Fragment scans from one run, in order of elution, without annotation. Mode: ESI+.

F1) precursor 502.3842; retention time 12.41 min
|m/z|intensity|
|---:|---:|
|62.890|8|
|171.098|9|
|195.091|7|
|291.131|14|
|434.480|5|
|459.718|7|
|487.389|5|
|499.356|8|
|499.478|6|
|500.369|10|
|500.521|13|
|502.380|100|

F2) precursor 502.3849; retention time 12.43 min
|m/z|intensity|
|---:|---:|
|149.029|6|
|163.154|5|
|171.093|5|
|195.089|7|
|290.128|4|
|291.135|5|
|433.447|5|
|483.497|5|
|499.379|6|
|499.427|6|
|500.357|9|
|500.454|4|
|500.519|21|
|502.378|100|

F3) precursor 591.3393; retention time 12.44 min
|m/z|intensity|
|---:|---:|
|250.252|33|
|251.254|19|
|252.276|12|
|332.227|18|
|334.196|13|
|334.238|15|
|536.276|13|
|572.434|44|
|573.434|14|
|574.441|13|
|588.418|16|
|588.545|26|
|589.404|24|
|591.332|100|

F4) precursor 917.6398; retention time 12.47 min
|m/z|intensity|
|---:|---:|
|537.205|7|
|583.214|10|
|593.192|18|
|625.220|100|
|626.226|28|
|627.217|23|
|642.222|14|
|643.233|35|
|644.227|13|
|903.525|8|
|904.520|11|
|914.596|11|
|914.648|7|
|915.612|7|

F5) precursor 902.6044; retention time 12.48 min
|m/z|intensity|
|---:|---:|
|257.122|24|
|285.114|41|
|303.125|45|
|321.131|28|
|342.168|23|
|349.129|58|
|350.130|23|
|367.135|32|
|627.250|29|
|842.579|36|
|845.545|48|
|899.617|25|
|900.588|32|
|902.593|100|

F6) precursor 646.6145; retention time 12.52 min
|m/z|intensity|
|---:|---:|
|105.068|30|
|109.099|32|
|193.121|31|
|262.252|27|
|284.291|37|
|337.224|24|
|369.345|26|
|377.353|86|
|378.354|26|
|631.493|26|
|643.447|31|
|643.580|100|
|644.446|32|
|644.586|75|

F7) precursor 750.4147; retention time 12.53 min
|m/z|intensity|
|---:|---:|
|173.136|7|
|574.520|8|
|693.355|9|
|709.381|100|
|710.385|49|
|711.375|57|
|712.390|38|
|736.564|14|
|747.510|20|
|747.599|7|
|747.652|9|
|748.592|10|
|748.614|9|
|748.671|15|

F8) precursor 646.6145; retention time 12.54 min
|m/z|intensity|
|---:|---:|
|135.113|17|
|163.057|17|
|214.148|19|
|217.201|16|
|377.352|100|
|378.354|31|
|630.467|22|
|630.608|18|
|643.425|17|
|643.459|27|
|643.505|16|
|643.590|54|
|644.496|35|
|644.585|36|

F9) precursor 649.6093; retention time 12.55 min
|m/z|intensity|
|---:|---:|
|122.096|7|
|187.146|6|
|262.256|7|
|284.299|8|
|377.355|49|
|378.355|13|
|646.406|8|
|646.503|9|
|646.604|9|
|647.425|13|
|647.465|20|
|647.605|17|
|647.614|17|
|649.603|100|

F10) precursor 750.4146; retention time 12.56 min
|m/z|intensity|
|---:|---:|
|122.096|3|
|257.225|3|
|693.344|5|
|694.353|3|
|695.352|3|
|709.381|100|
|710.383|55|
|711.380|51|
|712.385|19|
|713.389|5|
|747.592|4|
|748.600|2|
|748.638|4|
|748.681|4|

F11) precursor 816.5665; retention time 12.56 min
|m/z|intensity|
|---:|---:|
|259.092|21|
|277.113|19|
|305.105|49|
|306.103|14|
|323.113|61|
|379.172|15|
|699.483|16|
|756.539|17|
|757.541|15|
|759.500|34|
|760.512|27|
|813.553|26|
|814.564|51|
|816.560|100|

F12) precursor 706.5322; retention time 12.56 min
|m/z|intensity|
|---:|---:|
|280.159|12|
|306.139|15|
|436.265|13|
|439.296|12|
|482.275|30|
|594.409|23|
|595.405|15|
|703.491|22|
|703.575|15|
|703.629|29|
|703.704|16|
|704.616|12|
|704.711|21|
|706.525|100|

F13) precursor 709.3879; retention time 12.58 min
|m/z|intensity|
|---:|---:|
|262.255|17|
|306.136|16|
|312.142|13|
|316.121|12|
|324.146|15|
|353.160|12|
|370.160|11|
|425.258|10|
|482.273|11|
|554.402|20|
|705.672|11|
|706.527|100|
|706.639|15|
|707.523|46|

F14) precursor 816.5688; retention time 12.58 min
|m/z|intensity|
|---:|---:|
|146.117|19|
|259.096|22|
|277.106|19|
|305.104|25|
|323.115|42|
|644.415|15|
|756.537|14|
|758.545|12|
|759.499|27|
|760.504|16|
|813.570|23|
|814.547|21|
|814.661|12|
|816.558|100|

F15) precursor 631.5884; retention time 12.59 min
|m/z|intensity|
|---:|---:|
|239.057|35|
|251.051|100|
|356.216|40|
|363.338|32|
|377.185|41|
|521.315|32|
|522.316|44|
|531.359|69|
|532.359|50|
|612.461|60|
|616.608|34|
|628.568|89|
|629.568|90|
|631.587|80|

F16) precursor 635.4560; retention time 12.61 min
|m/z|intensity|
|---:|---:|
|250.259|7|
|264.267|11|
|276.263|8|
|291.302|8|
|521.308|11|
|523.316|15|
|524.342|7|
|616.609|10|
|618.613|8|
|632.441|10|
|632.605|16|
|633.436|63|
|633.607|18|
|635.450|100|

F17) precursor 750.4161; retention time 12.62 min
|m/z|intensity|
|---:|---:|
|653.312|2|
|693.350|4|
|694.350|2|
|695.349|3|
|696.349|1|
|709.381|100|
|710.385|42|
|711.381|49|
|712.381|19|
|713.383|4|

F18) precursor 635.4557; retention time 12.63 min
|m/z|intensity|
|---:|---:|
|108.082|11|
|135.115|8|
|262.248|8|
|311.283|7|
|411.199|10|
|523.320|24|
|598.583|8|
|616.600|7|
|617.607|7|
|632.577|11|
|633.432|41|
|633.605|18|
|633.663|7|
|635.450|100|

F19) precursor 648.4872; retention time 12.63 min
|m/z|intensity|
|---:|---:|
|190.120|15|
|258.141|13|
|286.145|26|
|287.145|20|
|347.178|19|
|377.350|23|
|378.350|23|
|406.222|22|
|441.287|14|
|645.595|19|
|646.442|14|
|646.542|13|
|646.603|26|
|648.478|100|

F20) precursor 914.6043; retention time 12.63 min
|m/z|intensity|
|---:|---:|
|122.095|18|
|146.113|8|
|378.184|8|
|418.191|11|
|625.219|13|
|643.231|11|
|657.344|11|
|854.565|17|
|857.589|10|
|911.654|11|
|911.721|10|
|912.543|7|
|912.660|7|
|914.594|100|

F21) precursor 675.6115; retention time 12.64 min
|m/z|intensity|
|---:|---:|
|129.102|28|
|137.063|7|
|146.118|100|
|147.119|15|
|236.945|9|
|264.263|8|
|348.295|9|
|375.339|10|
|600.465|11|
|671.605|11|
|672.605|10|
|673.460|23|
|673.537|9|
|673.628|15|

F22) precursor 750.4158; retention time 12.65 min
|m/z|intensity|
|---:|---:|
|653.317|2|
|693.348|5|
|694.352|2|
|695.349|2|
|696.353|1|
|709.382|100|
|710.385|50|
|711.382|54|
|712.384|23|
|713.385|3|
|748.535|2|

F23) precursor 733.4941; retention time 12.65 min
|m/z|intensity|
|---:|---:|
|207.101|5|
|233.082|4|
|235.097|5|
|279.086|17|
|280.092|4|
|297.097|9|
|561.337|9|
|617.402|5|
|621.360|7|
|673.468|12|
|674.458|9|
|730.524|8|
|731.517|8|
|733.487|100|

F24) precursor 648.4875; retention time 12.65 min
|m/z|intensity|
|---:|---:|
|122.097|74|
|190.120|87|
|245.117|36|
|286.146|99|
|291.115|42|
|332.222|37|
|347.175|55|
|377.353|100|
|378.224|55|
|378.359|35|
|406.225|46|
|441.290|38|
|645.592|63|
|646.599|47|

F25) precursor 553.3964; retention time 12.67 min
|m/z|intensity|
|---:|---:|
|263.199|1|
|284.291|1|
|312.304|1|
|313.182|21|
|314.186|3|
|315.173|1|
|416.748|1|
|536.541|1|
|550.500|1|
|550.631|2|
|551.367|1|
|551.523|1|
|551.627|2|
|553.390|100|

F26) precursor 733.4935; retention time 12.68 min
|m/z|intensity|
|---:|---:|
|207.105|6|
|233.081|7|
|235.097|6|
|279.087|20|
|297.098|10|
|353.161|7|
|561.341|12|
|562.346|6|
|621.361|6|
|673.465|13|
|674.467|6|
|730.523|10|
|731.520|8|
|733.488|100|

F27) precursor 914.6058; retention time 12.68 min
|m/z|intensity|
|---:|---:|
|122.098|11|
|293.174|7|
|344.186|8|
|360.179|7|
|372.185|10|
|378.190|7|
|400.172|12|
|418.186|10|
|625.225|8|
|854.579|7|
|856.607|9|
|857.586|10|
|911.578|9|
|914.598|100|

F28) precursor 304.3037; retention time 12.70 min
|m/z|intensity|
|---:|---:|
|212.237|21|
|213.244|5|
|260.099|5|
|302.208|4|
|304.301|100|

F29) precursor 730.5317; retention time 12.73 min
|m/z|intensity|
|---:|---:|
|233.081|38|
|239.091|21|
|251.091|18|
|261.076|38|
|279.086|100|
|280.092|19|
|297.095|38|
|465.288|17|
|561.342|29|
|621.363|18|
|673.460|25|
|674.463|17|
|728.513|21|
|730.523|84|

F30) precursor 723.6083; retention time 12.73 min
|m/z|intensity|
|---:|---:|
|122.093|12|
|146.115|14|
|215.063|12|
|290.136|13|
|312.212|11|
|382.221|10|
|441.342|27|
|442.357|10|
|719.626|13|
|720.488|12|
|720.633|10|
|721.480|12|
|721.643|20|
|723.600|100|

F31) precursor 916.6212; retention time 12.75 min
|m/z|intensity|
|---:|---:|
|321.135|16|
|342.170|9|
|565.195|18|
|583.215|13|
|593.196|26|
|625.222|100|
|626.222|23|
|642.222|18|
|643.233|31|
|644.233|15|
|903.518|17|
|913.627|11|
|914.598|27|
|916.612|70|

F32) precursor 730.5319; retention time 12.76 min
|m/z|intensity|
|---:|---:|
|205.086|23|
|207.098|20|
|233.083|33|
|261.079|23|
|279.086|97|
|294.135|22|
|297.096|32|
|315.281|19|
|353.159|19|
|561.338|17|
|673.469|29|
|727.521|21|
|728.527|22|
|730.524|100|

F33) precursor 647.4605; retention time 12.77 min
|m/z|intensity|
|---:|---:|
|147.118|3|
|190.125|4|
|211.060|6|
|286.143|10|
|304.152|6|
|347.181|6|
|377.355|5|
|378.356|4|
|423.201|4|
|441.291|6|
|535.325|10|
|536.327|6|
|645.605|5|
|647.454|100|

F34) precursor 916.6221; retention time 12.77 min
|m/z|intensity|
|---:|---:|
|378.186|8|
|493.169|12|
|565.203|9|
|593.195|15|
|625.220|100|
|626.225|20|
|642.227|13|
|643.233|24|
|644.244|11|
|856.596|9|
|903.518|9|
|913.727|9|
|914.597|25|
|916.614|54|

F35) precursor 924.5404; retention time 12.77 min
|m/z|intensity|
|---:|---:|
|583.210|14|
|593.194|25|
|625.222|100|
|626.224|65|
|627.222|59|
|628.222|25|
|642.228|16|
|643.231|61|
|644.230|20|
|645.229|21|
|921.530|92|
|922.010|13|
|922.532|76|
|924.528|41|

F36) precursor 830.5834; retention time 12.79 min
|m/z|intensity|
|---:|---:|
|270.144|8|
|277.109|7|
|288.158|8|
|295.117|11|
|306.169|8|
|328.155|7|
|334.165|13|
|374.162|8|
|656.419|8|
|768.543|8|
|769.545|6|
|770.554|25|
|828.560|46|
|830.575|100|

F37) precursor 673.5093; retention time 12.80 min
|m/z|intensity|
|---:|---:|
|129.102|17|
|146.117|45|
|217.161|10|
|245.105|8|
|375.340|9|
|383.211|13|
|393.348|12|
|411.361|8|
|670.521|17|
|670.612|14|
|671.401|9|
|671.540|10|
|671.589|32|
|673.503|100|

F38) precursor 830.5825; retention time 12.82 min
|m/z|intensity|
|---:|---:|
|260.162|7|
|277.109|7|
|295.119|18|
|306.168|7|
|316.153|8|
|334.166|20|
|374.162|8|
|553.278|6|
|718.448|6|
|768.531|7|
|770.557|13|
|771.557|12|
|828.558|32|
|830.577|100|

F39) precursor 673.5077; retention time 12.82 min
|m/z|intensity|
|---:|---:|
|129.102|14|
|163.042|12|
|174.106|10|
|284.271|9|
|383.206|9|
|430.308|9|
|449.259|10|
|669.596|8|
|670.523|15|
|670.617|22|
|671.345|9|
|671.553|15|
|671.587|18|
|673.499|100|

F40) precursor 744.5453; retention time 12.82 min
|m/z|intensity|
|---:|---:|
|122.097|14|
|146.118|8|
|205.085|11|
|223.100|7|
|251.090|16|
|575.354|7|
|630.392|7|
|631.401|7|
|632.415|10|
|687.487|9|
|693.360|8|
|709.382|100|
|742.526|54|
|744.540|45|

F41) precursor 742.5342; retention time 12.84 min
|m/z|intensity|
|---:|---:|
|122.095|20|
|146.117|19|
|205.087|23|
|223.097|19|
|233.085|20|
|251.093|100|
|269.102|21|
|381.223|20|
|575.361|21|
|632.408|16|
|635.384|21|
|665.501|13|
|687.483|17|
|742.525|81|

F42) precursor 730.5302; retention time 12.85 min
|m/z|intensity|
|---:|---:|
|205.087|19|
|210.076|11|
|279.085|18|
|294.137|30|
|312.139|12|
|391.290|27|
|392.286|13|
|417.299|12|
|477.320|35|
|478.325|17|
|727.577|12|
|727.618|25|
|728.632|18|
|730.527|100|

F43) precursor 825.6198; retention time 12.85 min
|m/z|intensity|
|---:|---:|
|146.115|30|
|263.091|22|
|270.146|21|
|288.163|30|
|316.157|22|
|332.151|22|
|334.163|100|
|352.178|27|
|658.429|42|
|710.526|29|
|768.547|23|
|770.555|62|
|823.548|36|
|823.670|28|

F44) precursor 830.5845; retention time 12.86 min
|m/z|intensity|
|---:|---:|
|108.081|5|
|146.120|4|
|231.107|5|
|260.166|7|
|277.109|9|
|288.162|7|
|295.120|7|
|334.166|13|
|658.433|4|
|718.460|4|
|770.556|13|
|771.561|8|
|828.558|14|
|830.578|100|

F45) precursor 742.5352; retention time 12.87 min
|m/z|intensity|
|---:|---:|
|205.087|26|
|223.096|8|
|233.081|21|
|251.092|100|
|269.103|28|
|308.149|8|
|381.224|10|
|515.335|9|
|572.391|9|
|575.354|16|
|630.392|13|
|632.415|10|
|635.373|12|
|687.479|18|

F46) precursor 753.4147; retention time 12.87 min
|m/z|intensity|
|---:|---:|
|653.325|3|
|693.354|7|
|694.354|3|
|695.349|3|
|696.346|3|
|709.381|100|
|710.387|55|
|711.382|67|
|712.384|30|
|713.386|10|
|749.513|7|
|750.517|8|
|751.587|2|
|751.646|3|

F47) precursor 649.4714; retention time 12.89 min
|m/z|intensity|
|---:|---:|
|195.065|9|
|213.076|41|
|377.354|12|
|378.361|9|
|423.200|13|
|477.320|20|
|535.327|29|
|536.326|9|
|537.338|12|
|589.445|28|
|590.449|14|
|647.448|70|
|647.625|19|
|649.464|100|

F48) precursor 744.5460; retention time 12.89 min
|m/z|intensity|
|---:|---:|
|205.087|27|
|215.070|13|
|223.098|17|
|233.081|24|
|251.093|100|
|269.103|54|
|270.107|13|
|308.150|14|
|575.356|19|
|684.518|14|
|687.482|32|
|709.382|21|
|742.527|28|
|744.542|98|

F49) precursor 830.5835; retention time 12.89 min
|m/z|intensity|
|---:|---:|
|108.081|13|
|122.095|10|
|277.106|15|
|295.118|11|
|316.155|13|
|334.167|24|
|352.181|9|
|553.275|11|
|554.284|11|
|658.434|10|
|770.558|17|
|771.557|9|
|828.561|23|
|830.575|100|

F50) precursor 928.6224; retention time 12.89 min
|m/z|intensity|
|---:|---:|
|326.178|14|
|344.189|9|
|354.166|11|
|372.177|14|
|390.193|21|
|628.221|12|
|629.225|10|
|646.231|10|
|868.592|14|
|869.596|19|
|924.529|11|
|925.531|18|
|926.547|10|
|928.610|100|

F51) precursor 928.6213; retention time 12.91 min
|m/z|intensity|
|---:|---:|
|122.097|9|
|298.179|6|
|344.182|8|
|372.179|11|
|390.190|12|
|645.237|9|
|646.231|6|
|868.583|10|
|869.603|7|
|924.525|6|
|925.539|7|
|925.660|6|
|926.667|7|
|928.610|100|

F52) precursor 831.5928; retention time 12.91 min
|m/z|intensity|
|---:|---:|
|108.081|13|
|277.107|12|
|295.120|15|
|334.165|12|
|552.266|10|
|553.279|13|
|553.363|9|
|555.270|10|
|719.469|11|
|770.550|11|
|828.556|27|
|828.690|9|
|829.576|24|
|831.585|100|

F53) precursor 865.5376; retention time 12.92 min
|m/z|intensity|
|---:|---:|
|146.118|100|
|147.123|10|
|227.206|7|
|255.233|8|
|262.252|7|
|279.091|8|
|477.317|7|
|478.323|7|
|587.225|29|
|588.224|20|
|861.569|12|
|862.574|22|
|863.581|12|
|865.525|55|

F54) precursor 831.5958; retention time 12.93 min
|m/z|intensity|
|---:|---:|
|108.080|12|
|249.114|12|
|259.098|12|
|277.105|35|
|295.117|19|
|316.155|9|
|334.162|12|
|552.275|10|
|553.273|29|
|658.432|9|
|719.472|12|
|828.562|15|
|829.591|32|
|831.588|100|

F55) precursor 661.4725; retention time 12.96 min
|m/z|intensity|
|---:|---:|
|179.075|8|
|197.081|13|
|225.073|19|
|251.094|10|
|377.195|8|
|437.211|13|
|438.219|9|
|549.338|26|
|658.585|9|
|658.618|11|
|659.449|8|
|659.480|9|
|659.630|8|
|661.464|100|

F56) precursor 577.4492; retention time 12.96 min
|m/z|intensity|
|---:|---:|
|123.935|8|
|137.134|7|
|224.181|6|
|225.073|11|
|294.248|6|
|295.191|32|
|535.399|7|
|574.606|14|
|575.374|10|
|575.412|8|
|575.526|12|
|575.581|12|
|575.647|6|
|577.442|100|

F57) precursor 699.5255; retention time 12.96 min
|m/z|intensity|
|---:|---:|
|141.054|12|
|143.084|8|
|165.092|6|
|172.114|8|
|185.126|7|
|263.121|6|
|419.276|10|
|443.275|13|
|603.540|8|
|695.520|8|
|696.624|12|
|697.567|6|
|697.620|19|
|699.519|100|

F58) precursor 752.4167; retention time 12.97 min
|m/z|intensity|
|---:|---:|
|146.117|17|
|205.092|11|
|252.096|14|
|269.112|13|
|307.079|17|
|709.378|100|
|710.384|46|
|711.380|69|
|712.382|33|
|748.508|61|
|749.510|43|
|749.675|12|
|750.519|15|
|750.679|12|

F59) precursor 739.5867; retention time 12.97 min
|m/z|intensity|
|---:|---:|
|165.089|44|
|251.096|44|
|262.140|43|
|308.149|100|
|309.159|49|
|438.287|58|
|550.403|43|
|572.398|39|
|575.426|32|
|684.519|76|
|736.525|35|
|737.518|52|
|737.554|54|
|737.694|34|

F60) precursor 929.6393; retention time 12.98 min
|m/z|intensity|
|---:|---:|
|108.080|26|
|305.103|14|
|323.113|18|
|326.176|19|
|344.191|17|
|372.179|15|
|816.490|17|
|868.591|16|
|869.609|41|
|870.620|23|
|925.541|19|
|927.592|16|
|927.701|16|
|929.634|100|

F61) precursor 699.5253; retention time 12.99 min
|m/z|intensity|
|---:|---:|
|163.038|8|
|292.298|5|
|307.112|8|
|327.257|8|
|443.274|8|
|475.209|6|
|695.573|7|
|695.611|17|
|696.630|21|
|697.510|7|
|697.582|14|
|697.650|27|
|697.798|6|
|699.520|100|

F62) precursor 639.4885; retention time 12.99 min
|m/z|intensity|
|---:|---:|
|146.116|13|
|151.076|20|
|161.060|11|
|179.071|25|
|197.078|18|
|207.066|11|
|225.075|100|
|226.082|11|
|337.198|16|
|355.212|14|
|467.337|32|
|468.344|12|
|637.433|18|
|637.623|22|

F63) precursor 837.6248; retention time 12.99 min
|m/z|intensity|
|---:|---:|
|300.158|9|
|318.170|8|
|328.155|5|
|346.165|23|
|364.177|6|
|503.247|71|
|504.252|7|
|521.256|35|
|564.238|5|
|565.246|100|
|566.247|5|
|670.432|7|
|782.554|8|
|834.558|5|

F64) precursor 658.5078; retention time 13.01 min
|m/z|intensity|
|---:|---:|
|161.060|27|
|179.071|28|
|197.082|17|
|207.067|37|
|225.076|100|
|377.195|23|
|437.217|18|
|467.339|21|
|489.319|30|
|549.341|50|
|601.445|33|
|602.450|15|
|656.487|30|
|658.502|67|

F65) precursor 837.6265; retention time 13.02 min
|m/z|intensity|
|---:|---:|
|254.150|5|
|282.148|10|
|300.162|11|
|318.171|6|
|346.165|27|
|347.169|7|
|364.177|6|
|503.246|85|
|504.254|6|
|521.255|30|
|537.253|5|
|564.236|6|
|565.245|100|
|782.552|17|

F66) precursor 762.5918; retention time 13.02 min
|m/z|intensity|
|---:|---:|
|122.095|100|
|123.094|28|
|124.086|17|
|128.105|14|
|146.117|11|
|356.224|12|
|364.176|15|
|606.470|12|
|758.574|11|
|759.591|17|
|759.669|12|
|760.528|11|
|760.676|12|
|762.585|48|

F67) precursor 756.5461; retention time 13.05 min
|m/z|intensity|
|---:|---:|
|122.098|23|
|256.133|7|
|274.145|9|
|302.140|8|
|320.151|36|
|321.157|10|
|472.267|7|
|584.397|18|
|585.399|7|
|644.413|13|
|645.424|9|
|696.519|15|
|697.522|8|
|756.544|100|

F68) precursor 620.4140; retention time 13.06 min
|m/z|intensity|
|---:|---:|
|216.135|4|
|264.264|5|
|392.271|5|
|466.312|100|
|467.315|25|
|468.308|34|
|469.311|11|
|562.381|3|
|602.590|4|
|617.417|4|
|617.591|6|
|618.439|4|
|618.512|4|
|620.410|33|

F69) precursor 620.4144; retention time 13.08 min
|m/z|intensity|
|---:|---:|
|123.080|3|
|155.106|3|
|380.273|2|
|392.272|4|
|430.338|3|
|466.310|100|
|467.314|34|
|468.308|41|
|469.310|8|
|470.312|2|
|617.577|3|
|618.432|3|
|618.594|6|
|620.409|35|

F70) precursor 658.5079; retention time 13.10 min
|m/z|intensity|
|---:|---:|
|161.060|11|
|179.071|10|
|207.065|32|
|225.076|100|
|437.213|13|
|489.316|18|
|546.373|25|
|547.380|13|
|549.334|20|
|550.334|12|
|601.439|21|
|655.592|13|
|656.593|16|
|658.501|76|

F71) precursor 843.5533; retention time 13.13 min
|m/z|intensity|
|---:|---:|
|477.262|1|
|491.208|5|
|492.213|2|
|503.246|88|
|504.247|30|
|505.249|6|
|521.255|22|
|522.258|7|
|523.260|2|
|564.237|4|
|565.246|100|
|566.249|36|
|567.249|9|
|843.542|76|

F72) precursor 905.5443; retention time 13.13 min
|m/z|intensity|
|---:|---:|
|503.250|11|
|538.254|29|
|565.239|22|
|567.219|43|
|568.218|22|
|569.218|18|
|625.260|21|
|626.229|38|
|627.234|100|
|628.238|31|
|629.229|40|
|901.692|12|
|903.561|40|
|905.536|81|

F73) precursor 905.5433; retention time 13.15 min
|m/z|intensity|
|---:|---:|
|537.250|8|
|538.258|22|
|567.216|100|
|568.218|26|
|569.214|31|
|570.214|17|
|625.269|18|
|626.232|61|
|627.238|96|
|628.237|54|
|629.236|25|
|630.242|14|
|903.563|20|
|905.536|92|

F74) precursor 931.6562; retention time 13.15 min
|m/z|intensity|
|---:|---:|
|146.118|12|
|295.115|13|
|305.101|16|
|323.115|22|
|324.118|15|
|326.180|13|
|390.188|13|
|587.226|14|
|871.627|18|
|872.630|14|
|928.679|20|
|929.651|27|
|929.700|25|
|931.647|100|

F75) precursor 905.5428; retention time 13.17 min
|m/z|intensity|
|---:|---:|
|503.240|10|
|538.253|9|
|565.246|9|
|567.216|55|
|568.222|19|
|569.216|29|
|625.267|10|
|626.229|46|
|627.237|100|
|628.240|51|
|629.235|41|
|630.233|17|
|903.560|19|
|905.534|48|

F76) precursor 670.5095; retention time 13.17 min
|m/z|intensity|
|---:|---:|
|162.132|5|
|337.231|7|
|409.301|4|
|446.251|16|
|447.253|6|
|558.375|16|
|559.384|8|
|560.380|6|
|655.607|4|
|667.457|4|
|667.580|14|
|667.671|6|
|668.601|13|
|670.501|100|

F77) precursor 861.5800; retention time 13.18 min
|m/z|intensity|
|---:|---:|
|211.059|12|
|217.103|11|
|221.127|14|
|287.089|13|
|311.112|12|
|325.094|11|
|351.105|13|
|587.228|67|
|801.546|15|
|858.596|17|
|859.618|11|
|859.684|11|
|859.745|14|
|861.570|100|

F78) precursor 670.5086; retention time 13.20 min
|m/z|intensity|
|---:|---:|
|144.101|7|
|260.240|15|
|265.259|13|
|334.126|12|
|337.235|9|
|428.247|15|
|446.254|19|
|558.379|59|
|559.378|18|
|654.625|10|
|655.619|7|
|667.587|8|
|668.607|12|
|670.501|100|

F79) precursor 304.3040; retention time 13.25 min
|m/z|intensity|
|---:|---:|
|212.238|20|
|302.172|7|
|304.301|100|

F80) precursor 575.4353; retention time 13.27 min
|m/z|intensity|
|---:|---:|
|123.115|1|
|333.166|1|
|351.176|6|
|352.179|1|
|463.302|16|
|464.307|4|
|465.316|1|
|565.088|1|
|572.259|1|
|572.386|1|
|573.386|1|
|573.507|1|
|573.611|1|
|575.429|100|

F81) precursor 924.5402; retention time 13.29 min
|m/z|intensity|
|---:|---:|
|583.210|20|
|585.204|9|
|593.194|12|
|625.222|38|
|626.225|23|
|627.215|13|
|642.225|23|
|643.234|100|
|644.235|38|
|645.231|34|
|646.237|16|
|921.530|75|
|922.530|67|
|924.531|20|

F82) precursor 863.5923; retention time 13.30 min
|m/z|intensity|
|---:|---:|
|122.096|13|
|146.119|17|
|247.095|24|
|259.097|15|
|265.105|18|
|293.104|15|
|353.115|15|
|587.231|22|
|749.437|16|
|801.543|15|
|802.549|16|
|804.548|13|
|861.568|100|
|863.585|97|

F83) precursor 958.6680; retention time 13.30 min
|m/z|intensity|
|---:|---:|
|303.124|12|
|321.134|11|
|342.169|9|
|349.128|18|
|350.130|12|
|406.194|9|
|407.188|10|
|423.198|10|
|519.312|8|
|898.627|14|
|899.656|12|
|901.604|10|
|956.653|36|
|958.661|100|

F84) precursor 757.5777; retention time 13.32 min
|m/z|intensity|
|---:|---:|
|172.112|7|
|225.042|6|
|281.045|9|
|431.257|7|
|433.243|5|
|516.379|9|
|645.442|17|
|646.448|7|
|647.474|6|
|719.483|6|
|754.699|11|
|755.466|7|
|755.668|7|
|757.575|100|

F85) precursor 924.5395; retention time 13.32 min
|m/z|intensity|
|---:|---:|
|583.211|15|
|584.214|15|
|595.192|9|
|625.221|30|
|626.224|25|
|627.223|17|
|628.219|9|
|643.234|68|
|644.237|32|
|645.232|37|
|646.227|11|
|921.532|100|
|922.534|75|
|924.531|25|

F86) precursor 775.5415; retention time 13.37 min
|m/z|intensity|
|---:|---:|
|146.118|5|
|221.084|6|
|267.084|5|
|357.331|9|
|663.411|13|
|664.419|9|
|665.418|6|
|772.544|8|
|772.587|6|
|773.575|7|
|773.628|7|
|773.694|5|
|773.787|5|
|775.542|100|

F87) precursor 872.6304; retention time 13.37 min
|m/z|intensity|
|---:|---:|
|118.123|10|
|305.105|14|
|316.168|12|
|323.115|15|
|476.231|9|
|597.267|11|
|700.481|11|
|760.502|16|
|812.600|9|
|815.571|14|
|869.565|9|
|870.610|52|
|870.681|9|
|872.626|100|

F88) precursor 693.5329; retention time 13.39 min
|m/z|intensity|
|---:|---:|
|146.116|6|
|348.259|5|
|411.274|5|
|578.436|4|
|652.470|7|
|689.525|6|
|689.570|6|
|690.533|11|
|690.661|6|
|691.463|12|
|691.570|6|
|691.606|13|
|691.654|8|
|693.530|100|

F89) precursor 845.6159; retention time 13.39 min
|m/z|intensity|
|---:|---:|
|449.209|12|
|491.215|12|
|503.245|68|
|504.251|36|
|521.252|31|
|522.258|13|
|565.246|89|
|566.247|32|
|733.486|9|
|785.581|10|
|842.646|14|
|843.544|83|
|843.609|43|
|845.613|100|

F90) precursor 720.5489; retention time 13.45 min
|m/z|intensity|
|---:|---:|
|260.125|34|
|278.140|40|
|296.155|20|
|324.142|55|
|384.162|31|
|436.268|56|
|452.302|25|
|496.289|70|
|497.291|27|
|548.393|31|
|608.413|100|
|609.418|36|
|718.665|21|
|718.729|21|

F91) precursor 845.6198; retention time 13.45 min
|m/z|intensity|
|---:|---:|
|279.086|46|
|297.095|46|
|503.243|50|
|504.254|31|
|521.257|24|
|522.255|23|
|565.240|55|
|566.246|43|
|733.481|37|
|734.488|23|
|785.588|41|
|842.649|39|
|843.545|65|
|843.610|100|

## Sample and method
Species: Cyanobacteria
MS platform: maXis
Preparation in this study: Crude extracts of field-collected cyanobacteria analysed by LC-MS/MS on a Bruker maXis instrument.
Sample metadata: method: maXis LC-MS/MS; material: field-collected marine cyanobacteria crude extract
Title: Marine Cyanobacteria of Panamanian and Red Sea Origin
